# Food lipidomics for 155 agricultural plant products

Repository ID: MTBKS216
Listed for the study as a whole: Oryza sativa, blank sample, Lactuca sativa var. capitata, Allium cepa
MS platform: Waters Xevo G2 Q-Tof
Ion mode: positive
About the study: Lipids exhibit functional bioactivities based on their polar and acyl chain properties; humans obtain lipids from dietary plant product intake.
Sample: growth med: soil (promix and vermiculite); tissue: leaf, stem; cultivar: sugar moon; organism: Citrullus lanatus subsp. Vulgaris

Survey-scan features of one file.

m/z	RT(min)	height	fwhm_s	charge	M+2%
872.811	9.47	2.8e3	6	-	-
871.802	9.49	1.9e3	6	-	-
705.710	9.52	3.3e3	5	1	12
546.509	9.55	3.1e3	4	-	-
545.506	9.56	6.8e3	6	1	-
930.846	9.61	1.7e3	5	-	-
391.284	9.63	2.1e3	42	-	-
1062.921	9.67	1.7e3	2	-	-
1048.904	9.76	2.2e3	6	1	-
1020.875	9.77	2.5e4	9	1	29
1062.910	9.77	6.0e3	8	1	-
1061.901	9.79	5.0e3	8	-	-
908.823	9.80	2.1e3	6	1	24
409.381	9.82	2.9e3	5	1	-
858.806	9.98	2.2e4	6	1	21
899.835	9.98	3.9e3	6	-	-
947.674	9.98	2.5e3	6	1	102
900.847	9.98	4.1e3	6	1	-
901.846	9.98	2.0e3	6	-	-
169.133	10.12	1.9e3	47	-	-
391.283	10.23	2.0e3	21	-	-
1048.909	10.26	3.2e3	9	1	-
926.877	10.44	1.8e3	3	-	-
926.865	10.46	1.9e3	4	-	-
886.838	10.47	1.0e4	6	1	-
927.870	10.49	2.5e3	5	1	-
888.845	10.49	2.3e3	2	-	-
888.840	10.49	2.3e3	3	1	-
391.283	10.59	2.0e3	15	-	-
912.871	10.70	4.7e3	6	1	-
391.283	10.75	1.9e3	10	-	-
391.285	10.90	1.9e3	4	-	-
169.134	10.96	1.8e3	28	-	-
914.871	11.00	2.4e3	6	1	26
708.757	11.16	2.0e3	4	-	-
940.901	11.24	2.7e3	5	1	-
391.283	11.48	2.0e3	10	-	-
170.130	11.52	1.7e3	33	-	-
792.562	11.72	7.5e3	1	1	-
893.543	11.72	3.8e3	1	-	-
894.535	11.72	2.4e3	2	1	-
892.527	11.72	2.1e3	1	-	-
871.569	11.72	1.8e3	1	1	-
391.284	11.74	2.1e3	19	-	-
169.134	11.79	1.7e3	21	-	-
391.283	12.03	1.8e3	9	-	-
169.134	12.15	2.1e3	32	-	-
391.282	12.15	1.9e3	5	-	-
391.287	12.15	1.9e3	2	-	-
391.282	12.26	1.8e3	4	-	-
391.285	12.38	1.8e3	11	-	-
169.134	12.61	1.8e3	17	-	-
170.129	12.71	1.8e3	9	-	-
144.983	13.27	2.4e3	20	-	-
